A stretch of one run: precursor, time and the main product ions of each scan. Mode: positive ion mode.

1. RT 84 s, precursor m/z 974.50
{(780.439 m/z, 71);(782.437 m/z, 100);(784.434 m/z, 73);(790.467 m/z, 78);(792.465 m/z, 84);(796.439 m/z, 73);(798.448 m/z, 76);(956.530 m/z, 82);(962.516 m/z, 68);(964.522 m/z, 79)}

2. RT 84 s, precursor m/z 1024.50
{(780.441 m/z, 94);(782.444 m/z, 98);(784.438 m/z, 86);(1002.439 m/z, 87);(1004.464 m/z, 92);(1006.461 m/z, 100);(1010.462 m/z, 74);(1012.457 m/z, 89);(1014.486 m/z, 98);(1020.445 m/z, 85)}

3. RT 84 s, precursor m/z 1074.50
{(802.504 m/z, 73);(808.492 m/z, 67);(1054.394 m/z, 100);(1056.385 m/z, 90);(1060.426 m/z, 73);(1062.401 m/z, 96);(1064.421 m/z, 93);(1066.425 m/z, 76);(1070.419 m/z, 94);(1072.448 m/z, 97)}

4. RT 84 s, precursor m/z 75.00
{(59.061 m/z, 100);(60.065 m/z, 11);(61.040 m/z, 14)}

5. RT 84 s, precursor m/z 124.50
{(58.065 m/z, 94);(59.073 m/z, 44);(60.081 m/z, 31);(80.948 m/z, 34);(82.945 m/z, 10);(84.045 m/z, 11);(96.079 m/z, 12);(104.108 m/z, 38);(118.087 m/z, 100);(119.090 m/z, 13)}

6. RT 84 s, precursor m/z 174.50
{(59.066 m/z, 13);(70.064 m/z, 33);(80.946 m/z, 77);(82.944 m/z, 28);(90.974 m/z, 22);(110.069 m/z, 11);(116.070 m/z, 9);(118.084 m/z, 100);(119.088 m/z, 8);(130.088 m/z, 8)}

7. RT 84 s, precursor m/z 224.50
{(80.946 m/z, 81);(82.944 m/z, 34);(90.975 m/z, 35);(96.921 m/z, 15);(98.918 m/z, 7);(104.991 m/z, 8);(158.962 m/z, 7);(191.039 m/z, 23);(203.051 m/z, 100);(204.055 m/z, 38)}

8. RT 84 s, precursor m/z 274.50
{(80.946 m/z, 100);(82.943 m/z, 29);(90.975 m/z, 12);(96.920 m/z, 10);(104.991 m/z, 9);(140.067 m/z, 13);(203.051 m/z, 51);(204.056 m/z, 9);(206.894 m/z, 11);(216.923 m/z, 13)}

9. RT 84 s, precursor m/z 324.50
{(80.947 m/z, 91);(82.945 m/z, 39);(90.976 m/z, 22);(140.068 m/z, 26);(191.041 m/z, 51);(203.053 m/z, 100);(206.894 m/z, 30);(208.891 m/z, 20);(216.922 m/z, 56);(218.919 m/z, 23)}

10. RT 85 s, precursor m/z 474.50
{(80.947 m/z, 29);(191.041 m/z, 46);(196.865 m/z, 30);(198.862 m/z, 30);(206.894 m/z, 39);(216.923 m/z, 100);(218.920 m/z, 38);(226.952 m/z, 32);(254.824 m/z, 30);(256.821 m/z, 46)}

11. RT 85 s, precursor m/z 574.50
{(191.040 m/z, 44);(206.895 m/z, 43);(208.891 m/z, 28);(216.923 m/z, 100);(218.920 m/z, 35);(226.952 m/z, 29);(254.824 m/z, 39);(256.821 m/z, 50);(258.818 m/z, 28);(392.798 m/z, 27)}

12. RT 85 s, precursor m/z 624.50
{(191.039 m/z, 58);(206.893 m/z, 40);(216.923 m/z, 100);(226.952 m/z, 42);(254.823 m/z, 63);(256.820 m/z, 80);(258.817 m/z, 36);(264.851 m/z, 32);(266.850 m/z, 33);(382.766 m/z, 35)}

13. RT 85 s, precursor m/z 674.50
{(191.040 m/z, 64);(203.052 m/z, 37);(206.894 m/z, 38);(216.923 m/z, 100);(218.920 m/z, 33);(226.951 m/z, 41);(254.823 m/z, 38);(256.821 m/z, 52);(382.766 m/z, 35);(432.694 m/z, 31)}

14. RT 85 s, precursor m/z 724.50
{(191.040 m/z, 42);(203.052 m/z, 74);(216.923 m/z, 100);(219.026 m/z, 26);(226.952 m/z, 53);(232.897 m/z, 27);(382.765 m/z, 26);(392.794 m/z, 28);(704.639 m/z, 27);(712.674 m/z, 28)}

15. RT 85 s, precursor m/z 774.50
{(191.040 m/z, 55);(203.052 m/z, 85);(216.922 m/z, 100);(226.951 m/z, 62);(490.650 m/z, 44);(752.569 m/z, 48);(760.596 m/z, 58);(762.605 m/z, 52);(770.636 m/z, 52);(772.627 m/z, 54)}

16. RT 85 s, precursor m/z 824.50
{(203.053 m/z, 70);(216.923 m/z, 100);(226.952 m/z, 59);(802.501 m/z, 64);(804.483 m/z, 64);(810.538 m/z, 73);(812.528 m/z, 59);(818.546 m/z, 73);(820.554 m/z, 84);(822.552 m/z, 60)}

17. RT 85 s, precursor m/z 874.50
{(216.923 m/z, 100);(226.952 m/z, 65);(780.442 m/z, 69);(790.474 m/z, 64);(800.503 m/z, 66);(802.499 m/z, 81);(804.488 m/z, 62);(810.529 m/z, 73);(812.531 m/z, 62);(820.546 m/z, 66)}

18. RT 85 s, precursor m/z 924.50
{(216.921 m/z, 79);(790.471 m/z, 87);(792.467 m/z, 85);(794.456 m/z, 77);(798.488 m/z, 91);(800.498 m/z, 93);(802.490 m/z, 100);(810.520 m/z, 84);(812.508 m/z, 90);(906.575 m/z, 88)}

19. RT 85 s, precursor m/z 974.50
{(780.440 m/z, 93);(782.437 m/z, 100);(784.438 m/z, 81);(788.464 m/z, 69);(790.467 m/z, 69);(792.464 m/z, 91);(796.444 m/z, 82);(956.515 m/z, 78);(964.546 m/z, 72);(966.550 m/z, 76)}

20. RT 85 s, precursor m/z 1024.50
{(780.443 m/z, 77);(782.441 m/z, 86);(798.458 m/z, 79);(1002.453 m/z, 74);(1004.468 m/z, 87);(1010.462 m/z, 74);(1012.474 m/z, 87);(1014.468 m/z, 94);(1022.479 m/z, 100);(1024.501 m/z, 85)}

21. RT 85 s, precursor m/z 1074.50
{(1052.399 m/z, 67);(1054.387 m/z, 96);(1056.380 m/z, 86);(1060.392 m/z, 78);(1062.437 m/z, 91);(1064.421 m/z, 100);(1066.421 m/z, 75);(1068.409 m/z, 80);(1070.436 m/z, 89);(1072.443 m/z, 97)}

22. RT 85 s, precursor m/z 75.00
{(59.060 m/z, 100);(60.062 m/z, 10);(61.040 m/z, 17)}

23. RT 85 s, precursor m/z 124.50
{(58.065 m/z, 95);(59.072 m/z, 44);(60.081 m/z, 29);(80.948 m/z, 34);(82.945 m/z, 10);(84.045 m/z, 11);(96.079 m/z, 11);(104.107 m/z, 38);(118.087 m/z, 100);(119.090 m/z, 16)}

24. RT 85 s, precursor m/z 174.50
{(59.063 m/z, 13);(70.064 m/z, 25);(80.946 m/z, 65);(82.943 m/z, 25);(84.080 m/z, 15);(90.975 m/z, 17);(110.069 m/z, 10);(118.085 m/z, 100);(130.087 m/z, 11);(162.111 m/z, 14)}

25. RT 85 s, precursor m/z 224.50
{(80.946 m/z, 89);(82.943 m/z, 34);(90.975 m/z, 32);(96.920 m/z, 14);(104.990 m/z, 7);(158.963 m/z, 8);(191.040 m/z, 27);(203.051 m/z, 100);(204.055 m/z, 50);(205.057 m/z, 12)}

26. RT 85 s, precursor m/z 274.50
{(80.946 m/z, 100);(82.943 m/z, 29);(90.975 m/z, 13);(104.991 m/z, 12);(165.012 m/z, 9);(203.052 m/z, 68);(204.056 m/z, 13);(206.895 m/z, 11);(216.923 m/z, 13);(225.036 m/z, 10)}

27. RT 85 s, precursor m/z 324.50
{(80.946 m/z, 74);(82.944 m/z, 36);(90.976 m/z, 18);(140.067 m/z, 19);(191.039 m/z, 44);(203.051 m/z, 100);(206.892 m/z, 25);(208.890 m/z, 15);(216.922 m/z, 51);(218.918 m/z, 19)}

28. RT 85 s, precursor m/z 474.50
{(80.946 m/z, 33);(191.040 m/z, 55);(196.864 m/z, 32);(198.862 m/z, 35);(206.893 m/z, 41);(216.921 m/z, 100);(218.918 m/z, 40);(226.950 m/z, 35);(254.822 m/z, 36);(256.819 m/z, 52)}

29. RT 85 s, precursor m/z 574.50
{(191.040 m/z, 48);(206.894 m/z, 43);(208.890 m/z, 26);(216.923 m/z, 100);(218.920 m/z, 31);(226.951 m/z, 28);(254.823 m/z, 39);(256.820 m/z, 54);(258.815 m/z, 26);(392.795 m/z, 27)}

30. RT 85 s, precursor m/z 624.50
{(191.040 m/z, 64);(203.053 m/z, 43);(206.895 m/z, 36);(216.923 m/z, 100);(226.952 m/z, 38);(254.824 m/z, 54);(256.821 m/z, 80);(258.818 m/z, 43);(266.851 m/z, 35);(392.797 m/z, 33)}

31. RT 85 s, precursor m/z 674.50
{(191.039 m/z, 58);(203.051 m/z, 51);(206.892 m/z, 27);(216.922 m/z, 100);(218.919 m/z, 31);(226.950 m/z, 44);(232.896 m/z, 25);(254.823 m/z, 34);(256.819 m/z, 47);(392.793 m/z, 29)}

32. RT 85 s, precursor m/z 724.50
{(191.042 m/z, 45);(203.053 m/z, 66);(216.923 m/z, 100);(218.921 m/z, 33);(226.952 m/z, 42);(232.897 m/z, 29);(256.823 m/z, 30);(392.795 m/z, 29);(586.728 m/z, 27);(702.648 m/z, 27)}

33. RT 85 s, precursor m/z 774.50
{(191.040 m/z, 50);(203.053 m/z, 100);(216.923 m/z, 74);(226.950 m/z, 43);(256.820 m/z, 34);(392.796 m/z, 34);(430.696 m/z, 34);(432.695 m/z, 37);(490.652 m/z, 34);(762.603 m/z, 33)}

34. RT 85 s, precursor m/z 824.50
{(216.923 m/z, 100);(802.507 m/z, 73);(804.494 m/z, 78);(806.480 m/z, 71);(808.537 m/z, 72);(810.536 m/z, 89);(812.529 m/z, 73);(816.493 m/z, 66);(820.566 m/z, 90);(822.554 m/z, 65)}

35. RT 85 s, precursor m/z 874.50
{(203.051 m/z, 100);(216.921 m/z, 81);(226.950 m/z, 61);(782.437 m/z, 72);(798.460 m/z, 82);(802.493 m/z, 75);(804.490 m/z, 71);(808.527 m/z, 71);(810.517 m/z, 71);(812.518 m/z, 70)}

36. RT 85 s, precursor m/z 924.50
{(216.923 m/z, 70);(790.471 m/z, 79);(792.471 m/z, 77);(794.460 m/z, 76);(796.444 m/z, 77);(798.468 m/z, 90);(802.489 m/z, 100);(804.478 m/z, 71);(812.534 m/z, 77);(906.579 m/z, 80)}

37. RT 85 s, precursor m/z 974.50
{(780.447 m/z, 93);(782.441 m/z, 100);(784.435 m/z, 99);(788.460 m/z, 72);(790.475 m/z, 86);(792.465 m/z, 88);(796.430 m/z, 79);(798.435 m/z, 74);(956.529 m/z, 85);(966.530 m/z, 80)}

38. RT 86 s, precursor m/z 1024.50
{(780.441 m/z, 87);(782.445 m/z, 79);(784.434 m/z, 84);(798.455 m/z, 86);(1004.455 m/z, 70);(1006.452 m/z, 100);(1014.492 m/z, 80);(1016.486 m/z, 77);(1022.509 m/z, 88);(1024.513 m/z, 84)}

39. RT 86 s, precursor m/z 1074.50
{(800.499 m/z, 58);(812.516 m/z, 57);(1052.390 m/z, 56);(1054.392 m/z, 79);(1058.385 m/z, 61);(1060.398 m/z, 54);(1062.413 m/z, 100);(1064.422 m/z, 60);(1068.415 m/z, 64);(1072.431 m/z, 62)}

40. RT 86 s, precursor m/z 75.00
{(59.060 m/z, 100);(60.062 m/z, 20);(61.039 m/z, 23)}

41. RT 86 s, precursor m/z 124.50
{(58.064 m/z, 99);(59.071 m/z, 50);(60.080 m/z, 33);(80.946 m/z, 23);(82.943 m/z, 10);(84.044 m/z, 13);(96.076 m/z, 9);(104.105 m/z, 34);(118.085 m/z, 100);(119.088 m/z, 16)}

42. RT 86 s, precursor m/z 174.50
{(59.065 m/z, 13);(70.064 m/z, 22);(80.946 m/z, 45);(82.944 m/z, 19);(84.079 m/z, 15);(85.027 m/z, 11);(90.975 m/z, 14);(118.086 m/z, 100);(130.087 m/z, 12);(162.112 m/z, 43)}

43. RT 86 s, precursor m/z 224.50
{(80.948 m/z, 76);(82.945 m/z, 26);(90.977 m/z, 33);(96.922 m/z, 12);(104.107 m/z, 7);(158.964 m/z, 7);(191.041 m/z, 23);(203.053 m/z, 100);(204.059 m/z, 32);(205.060 m/z, 11)}

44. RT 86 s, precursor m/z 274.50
{(80.946 m/z, 100);(82.944 m/z, 28);(90.975 m/z, 14);(104.991 m/z, 12);(165.014 m/z, 11);(191.041 m/z, 11);(203.052 m/z, 75);(204.057 m/z, 13);(216.923 m/z, 14);(225.035 m/z, 11)}

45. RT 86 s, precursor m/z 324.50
{(80.947 m/z, 83);(82.945 m/z, 31);(90.977 m/z, 18);(140.067 m/z, 16);(191.040 m/z, 44);(203.051 m/z, 100);(206.893 m/z, 23);(208.890 m/z, 15);(216.922 m/z, 47);(218.920 m/z, 20)}

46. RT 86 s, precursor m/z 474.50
{(80.947 m/z, 31);(191.041 m/z, 48);(198.861 m/z, 30);(206.894 m/z, 37);(208.891 m/z, 30);(216.922 m/z, 100);(218.920 m/z, 39);(226.951 m/z, 36);(254.824 m/z, 36);(256.821 m/z, 43)}

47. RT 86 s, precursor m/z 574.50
{(191.040 m/z, 58);(196.865 m/z, 32);(203.052 m/z, 33);(206.894 m/z, 49);(208.891 m/z, 32);(216.922 m/z, 100);(218.919 m/z, 32);(254.824 m/z, 46);(256.820 m/z, 64);(258.817 m/z, 36)}

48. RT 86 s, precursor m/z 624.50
{(191.040 m/z, 76);(203.051 m/z, 66);(206.892 m/z, 51);(216.921 m/z, 100);(226.950 m/z, 44);(254.823 m/z, 64);(256.819 m/z, 91);(258.816 m/z, 42);(382.766 m/z, 40);(430.697 m/z, 40)}

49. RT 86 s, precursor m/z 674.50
{(191.040 m/z, 70);(203.052 m/z, 51);(216.923 m/z, 100);(218.919 m/z, 35);(226.951 m/z, 50);(232.897 m/z, 26);(254.823 m/z, 41);(256.819 m/z, 53);(392.797 m/z, 28);(490.652 m/z, 36)}

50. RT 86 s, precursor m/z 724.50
{(191.040 m/z, 38);(203.052 m/z, 100);(216.922 m/z, 67);(219.027 m/z, 25);(226.951 m/z, 31);(256.820 m/z, 20);(383.115 m/z, 20);(392.796 m/z, 20);(400.825 m/z, 20);(712.668 m/z, 28)}

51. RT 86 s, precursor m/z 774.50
{(191.041 m/z, 59);(203.053 m/z, 100);(216.922 m/z, 90);(226.952 m/z, 52);(548.609 m/z, 41);(664.524 m/z, 41);(752.572 m/z, 43);(754.570 m/z, 43);(760.608 m/z, 43);(772.624 m/z, 42)}

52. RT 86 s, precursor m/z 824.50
{(191.040 m/z, 55);(203.052 m/z, 100);(216.923 m/z, 85);(782.446 m/z, 56);(802.498 m/z, 61);(804.481 m/z, 52);(806.464 m/z, 66);(810.530 m/z, 86);(814.503 m/z, 66);(820.554 m/z, 68)}

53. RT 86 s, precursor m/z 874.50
{(191.039 m/z, 45);(203.052 m/z, 100);(216.922 m/z, 66);(780.446 m/z, 48);(782.444 m/z, 54);(792.470 m/z, 44);(800.497 m/z, 46);(802.498 m/z, 54);(810.534 m/z, 47);(812.517 m/z, 43)}

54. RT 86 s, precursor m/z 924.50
{(203.053 m/z, 100);(216.924 m/z, 78);(792.466 m/z, 74);(794.463 m/z, 71);(800.495 m/z, 82);(802.497 m/z, 64);(804.491 m/z, 77);(812.514 m/z, 64);(904.555 m/z, 61);(908.595 m/z, 74)}

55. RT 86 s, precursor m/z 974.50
{(203.054 m/z, 66);(780.446 m/z, 82);(782.447 m/z, 100);(784.438 m/z, 81);(786.436 m/z, 72);(794.457 m/z, 70);(954.531 m/z, 66);(956.540 m/z, 64);(958.540 m/z, 63);(964.571 m/z, 71)}

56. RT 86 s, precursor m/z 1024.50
{(780.454 m/z, 95);(782.449 m/z, 100);(784.444 m/z, 79);(1002.459 m/z, 68);(1004.468 m/z, 93);(1006.466 m/z, 67);(1014.498 m/z, 68);(1016.493 m/z, 68);(1020.470 m/z, 67);(1022.516 m/z, 72)}

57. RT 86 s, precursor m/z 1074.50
{(802.498 m/z, 65);(804.495 m/z, 59);(1052.393 m/z, 82);(1054.390 m/z, 78);(1058.397 m/z, 65);(1062.430 m/z, 89);(1064.417 m/z, 68);(1066.407 m/z, 96);(1070.436 m/z, 85);(1072.442 m/z, 100)}

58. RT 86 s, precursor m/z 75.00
{(58.880 m/z, 5);(59.059 m/z, 100);(60.061 m/z, 11);(61.038 m/z, 25)}

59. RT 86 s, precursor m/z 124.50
{(58.064 m/z, 99);(59.071 m/z, 58);(60.079 m/z, 32);(80.946 m/z, 26);(82.943 m/z, 9);(84.044 m/z, 14);(96.076 m/z, 8);(104.105 m/z, 33);(118.085 m/z, 100);(119.088 m/z, 15)}

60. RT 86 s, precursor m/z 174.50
{(59.067 m/z, 11);(70.064 m/z, 16);(80.946 m/z, 37);(82.944 m/z, 16);(84.080 m/z, 15);(85.027 m/z, 12);(103.038 m/z, 13);(118.086 m/z, 100);(130.087 m/z, 12);(162.112 m/z, 66)}

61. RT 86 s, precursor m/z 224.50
{(80.948 m/z, 71);(82.944 m/z, 26);(90.976 m/z, 34);(96.922 m/z, 10);(104.992 m/z, 10);(158.965 m/z, 10);(191.041 m/z, 28);(203.053 m/z, 100);(204.058 m/z, 31);(205.059 m/z, 11)}

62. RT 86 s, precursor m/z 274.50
{(80.947 m/z, 100);(82.945 m/z, 28);(90.976 m/z, 14);(104.992 m/z, 15);(191.042 m/z, 12);(203.052 m/z, 70);(204.056 m/z, 12);(206.894 m/z, 12);(216.924 m/z, 16);(225.035 m/z, 15)}

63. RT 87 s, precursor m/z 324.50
{(80.946 m/z, 85);(82.943 m/z, 37);(90.975 m/z, 17);(138.905 m/z, 14);(191.039 m/z, 42);(203.051 m/z, 100);(206.892 m/z, 23);(208.890 m/z, 14);(216.921 m/z, 45);(218.918 m/z, 16)}

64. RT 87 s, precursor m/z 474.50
{(80.947 m/z, 31);(191.040 m/z, 56);(196.865 m/z, 31);(198.862 m/z, 34);(206.895 m/z, 38);(216.923 m/z, 100);(218.921 m/z, 40);(226.953 m/z, 31);(254.824 m/z, 34);(256.822 m/z, 50)}

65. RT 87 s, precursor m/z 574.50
{(191.039 m/z, 70);(206.893 m/z, 49);(208.891 m/z, 32);(216.922 m/z, 100);(218.919 m/z, 34);(226.951 m/z, 31);(254.823 m/z, 44);(256.820 m/z, 64);(258.817 m/z, 35);(392.795 m/z, 31)}

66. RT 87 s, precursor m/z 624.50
{(191.040 m/z, 84);(206.895 m/z, 41);(216.923 m/z, 100);(226.952 m/z, 51);(254.824 m/z, 70);(256.822 m/z, 85);(258.819 m/z, 43);(372.738 m/z, 40);(382.768 m/z, 37);(430.698 m/z, 34)}

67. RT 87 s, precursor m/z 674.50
{(191.040 m/z, 78);(203.051 m/z, 78);(206.894 m/z, 36);(216.923 m/z, 100);(218.920 m/z, 42);(226.952 m/z, 46);(254.823 m/z, 53);(256.820 m/z, 60);(392.797 m/z, 36);(490.655 m/z, 38)}

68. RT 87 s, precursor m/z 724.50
{(191.041 m/z, 49);(203.053 m/z, 100);(216.923 m/z, 83);(218.921 m/z, 27);(219.028 m/z, 27);(226.953 m/z, 44);(232.897 m/z, 26);(256.822 m/z, 28);(712.669 m/z, 32);(714.667 m/z, 28)}

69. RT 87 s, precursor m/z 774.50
{(191.039 m/z, 55);(203.052 m/z, 100);(216.922 m/z, 70);(226.950 m/z, 38);(430.694 m/z, 36);(548.609 m/z, 36);(606.570 m/z, 37);(760.609 m/z, 35);(762.607 m/z, 42);(772.628 m/z, 39)}

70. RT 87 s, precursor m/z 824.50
{(203.052 m/z, 100);(216.921 m/z, 65);(782.447 m/z, 61);(800.490 m/z, 48);(802.509 m/z, 61);(808.524 m/z, 53);(810.527 m/z, 53);(812.524 m/z, 52);(820.559 m/z, 50);(822.548 m/z, 53)}

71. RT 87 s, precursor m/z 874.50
{(191.040 m/z, 87);(203.053 m/z, 99);(216.923 m/z, 100);(226.952 m/z, 60);(780.452 m/z, 72);(782.447 m/z, 83);(784.433 m/z, 65);(792.461 m/z, 67);(794.451 m/z, 69);(798.455 m/z, 58)}

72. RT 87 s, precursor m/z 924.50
{(203.053 m/z, 97);(782.438 m/z, 75);(790.477 m/z, 92);(794.460 m/z, 74);(796.446 m/z, 74);(800.503 m/z, 74);(806.481 m/z, 73);(808.488 m/z, 100);(810.536 m/z, 76);(906.569 m/z, 98)}

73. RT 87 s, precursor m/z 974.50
{(203.053 m/z, 75);(780.448 m/z, 88);(782.441 m/z, 100);(784.438 m/z, 88);(786.438 m/z, 62);(790.477 m/z, 68);(792.472 m/z, 70);(794.451 m/z, 63);(796.442 m/z, 66);(798.426 m/z, 60)}

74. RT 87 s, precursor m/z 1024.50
{(203.053 m/z, 67);(780.447 m/z, 91);(782.454 m/z, 100);(784.440 m/z, 83);(786.455 m/z, 60);(1004.472 m/z, 93);(1006.465 m/z, 63);(1012.460 m/z, 66);(1014.493 m/z, 88);(1022.513 m/z, 60)}

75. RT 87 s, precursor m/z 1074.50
{(780.439 m/z, 81);(782.441 m/z, 82);(792.470 m/z, 70);(1054.377 m/z, 97);(1058.381 m/z, 75);(1060.416 m/z, 83);(1062.411 m/z, 88);(1064.423 m/z, 88);(1066.410 m/z, 100);(1072.411 m/z, 89)}

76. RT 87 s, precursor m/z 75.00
{(58.065 m/z, 7);(59.059 m/z, 100);(60.059 m/z, 14);(61.039 m/z, 29)}

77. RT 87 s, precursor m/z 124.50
{(56.050 m/z, 8);(58.065 m/z, 100);(59.072 m/z, 61);(60.081 m/z, 30);(80.948 m/z, 23);(84.045 m/z, 16);(96.079 m/z, 9);(104.108 m/z, 35);(118.087 m/z, 99);(119.091 m/z, 17)}

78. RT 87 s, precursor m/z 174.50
{(59.070 m/z, 14);(60.080 m/z, 14);(70.065 m/z, 19);(80.947 m/z, 33);(82.944 m/z, 13);(84.080 m/z, 12);(85.028 m/z, 19);(103.038 m/z, 17);(118.086 m/z, 100);(162.112 m/z, 60)}

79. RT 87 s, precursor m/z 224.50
{(80.948 m/z, 61);(82.945 m/z, 25);(90.977 m/z, 30);(96.922 m/z, 9);(104.993 m/z, 8);(158.966 m/z, 7);(191.042 m/z, 22);(203.053 m/z, 100);(204.058 m/z, 38);(205.058 m/z, 9)}

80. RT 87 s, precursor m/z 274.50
{(80.947 m/z, 100);(82.945 m/z, 33);(90.977 m/z, 16);(104.992 m/z, 15);(165.012 m/z, 13);(191.041 m/z, 12);(203.052 m/z, 85);(204.057 m/z, 18);(216.923 m/z, 15);(225.035 m/z, 16)}

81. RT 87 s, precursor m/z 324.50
{(80.946 m/z, 71);(82.943 m/z, 28);(90.975 m/z, 16);(138.906 m/z, 14);(191.039 m/z, 43);(196.864 m/z, 12);(203.052 m/z, 100);(206.893 m/z, 20);(216.922 m/z, 41);(218.919 m/z, 15)}

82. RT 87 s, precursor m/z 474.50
{(80.946 m/z, 38);(191.039 m/z, 65);(196.864 m/z, 30);(198.861 m/z, 32);(206.892 m/z, 39);(216.922 m/z, 100);(218.919 m/z, 38);(226.949 m/z, 30);(254.823 m/z, 39);(256.820 m/z, 51)}

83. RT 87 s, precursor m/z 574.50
{(191.038 m/z, 71);(198.860 m/z, 40);(203.051 m/z, 37);(206.894 m/z, 53);(216.921 m/z, 100);(226.950 m/z, 36);(254.822 m/z, 58);(256.820 m/z, 83);(258.817 m/z, 38);(392.793 m/z, 36)}

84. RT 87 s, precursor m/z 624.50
{(191.039 m/z, 82);(198.861 m/z, 39);(203.052 m/z, 61);(206.894 m/z, 44);(216.922 m/z, 100);(226.950 m/z, 43);(254.824 m/z, 72);(256.820 m/z, 92);(258.818 m/z, 49);(432.693 m/z, 41)}

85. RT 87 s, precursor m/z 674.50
{(191.042 m/z, 82);(203.054 m/z, 81);(216.924 m/z, 100);(218.922 m/z, 32);(226.952 m/z, 44);(254.825 m/z, 47);(256.823 m/z, 61);(258.820 m/z, 33);(488.652 m/z, 36);(490.654 m/z, 41)}

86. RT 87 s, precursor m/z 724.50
{(191.042 m/z, 59);(203.054 m/z, 100);(216.925 m/z, 92);(218.921 m/z, 26);(219.029 m/z, 28);(226.953 m/z, 46);(232.899 m/z, 26);(256.823 m/z, 29);(382.770 m/z, 25);(392.798 m/z, 29)}

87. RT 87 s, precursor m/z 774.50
{(191.042 m/z, 58);(203.054 m/z, 100);(216.924 m/z, 72);(226.954 m/z, 48);(430.700 m/z, 46);(432.697 m/z, 50);(548.615 m/z, 47);(606.574 m/z, 57);(664.533 m/z, 48);(666.528 m/z, 50)}

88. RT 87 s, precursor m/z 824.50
{(191.042 m/z, 59);(203.054 m/z, 100);(216.924 m/z, 75);(780.449 m/z, 52);(782.446 m/z, 62);(804.484 m/z, 56);(810.535 m/z, 62);(812.532 m/z, 53);(820.560 m/z, 47);(822.554 m/z, 55)}

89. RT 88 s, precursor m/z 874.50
{(191.042 m/z, 76);(203.055 m/z, 82);(216.925 m/z, 70);(780.447 m/z, 91);(782.443 m/z, 100);(790.470 m/z, 63);(800.498 m/z, 66);(802.492 m/z, 93);(806.492 m/z, 71);(810.538 m/z, 82)}

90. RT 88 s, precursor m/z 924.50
{(203.053 m/z, 100);(782.446 m/z, 80);(792.473 m/z, 81);(796.432 m/z, 81);(798.433 m/z, 85);(804.491 m/z, 79);(810.528 m/z, 79);(812.525 m/z, 97);(906.557 m/z, 77);(908.598 m/z, 88)}

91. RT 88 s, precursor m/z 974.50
{(203.052 m/z, 52);(778.452 m/z, 56);(780.447 m/z, 83);(782.443 m/z, 100);(784.441 m/z, 75);(786.436 m/z, 62);(794.451 m/z, 57);(796.424 m/z, 69);(954.534 m/z, 57);(966.554 m/z, 54)}

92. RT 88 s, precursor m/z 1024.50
{(203.052 m/z, 59);(780.446 m/z, 82);(782.439 m/z, 100);(784.442 m/z, 70);(786.431 m/z, 60);(1008.438 m/z, 51);(1010.462 m/z, 53);(1012.471 m/z, 52);(1014.473 m/z, 55);(1016.486 m/z, 59)}

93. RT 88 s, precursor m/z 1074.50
{(780.444 m/z, 80);(782.441 m/z, 84);(800.490 m/z, 94);(802.502 m/z, 90);(1062.411 m/z, 93);(1064.428 m/z, 100);(1066.430 m/z, 86);(1068.408 m/z, 94);(1070.428 m/z, 80);(1072.453 m/z, 100)}

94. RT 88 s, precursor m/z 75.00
{(58.064 m/z, 15);(59.059 m/z, 100);(60.061 m/z, 9);(61.038 m/z, 32)}

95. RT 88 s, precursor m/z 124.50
{(56.050 m/z, 9);(58.065 m/z, 97);(59.073 m/z, 57);(60.081 m/z, 27);(80.948 m/z, 19);(84.045 m/z, 18);(96.080 m/z, 8);(104.108 m/z, 34);(118.087 m/z, 100);(119.090 m/z, 17)}

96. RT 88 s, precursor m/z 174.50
{(59.068 m/z, 14);(60.081 m/z, 12);(70.066 m/z, 15);(80.948 m/z, 24);(84.081 m/z, 14);(85.029 m/z, 15);(103.040 m/z, 17);(118.087 m/z, 100);(130.087 m/z, 11);(162.112 m/z, 59)}

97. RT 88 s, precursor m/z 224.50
{(80.947 m/z, 63);(82.945 m/z, 25);(90.977 m/z, 26);(96.921 m/z, 8);(158.963 m/z, 8);(164.029 m/z, 7);(191.041 m/z, 23);(203.052 m/z, 100);(204.057 m/z, 35);(205.058 m/z, 8)}

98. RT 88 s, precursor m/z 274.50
{(80.947 m/z, 96);(82.944 m/z, 30);(90.976 m/z, 15);(104.991 m/z, 20);(149.023 m/z, 14);(165.013 m/z, 15);(203.051 m/z, 100);(204.055 m/z, 21);(216.922 m/z, 15);(225.034 m/z, 16)}

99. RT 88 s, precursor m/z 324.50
{(80.948 m/z, 71);(82.945 m/z, 21);(90.977 m/z, 15);(138.907 m/z, 14);(164.030 m/z, 13);(191.041 m/z, 44);(203.054 m/z, 100);(206.895 m/z, 17);(216.925 m/z, 32);(218.921 m/z, 13)}

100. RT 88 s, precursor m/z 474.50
{(80.948 m/z, 33);(191.041 m/z, 66);(198.863 m/z, 34);(203.053 m/z, 28);(206.894 m/z, 32);(216.923 m/z, 100);(218.921 m/z, 35);(226.952 m/z, 36);(254.824 m/z, 32);(256.821 m/z, 44)}

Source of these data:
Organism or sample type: Homo sapiens
MS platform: TripleTOF 5600+
Study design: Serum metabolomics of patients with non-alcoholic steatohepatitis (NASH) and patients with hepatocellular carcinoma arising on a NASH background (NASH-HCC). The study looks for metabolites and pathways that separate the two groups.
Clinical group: NASH with hepatocellular carcinoma
Material: serum
Method: SWATH positive mode
Dataset: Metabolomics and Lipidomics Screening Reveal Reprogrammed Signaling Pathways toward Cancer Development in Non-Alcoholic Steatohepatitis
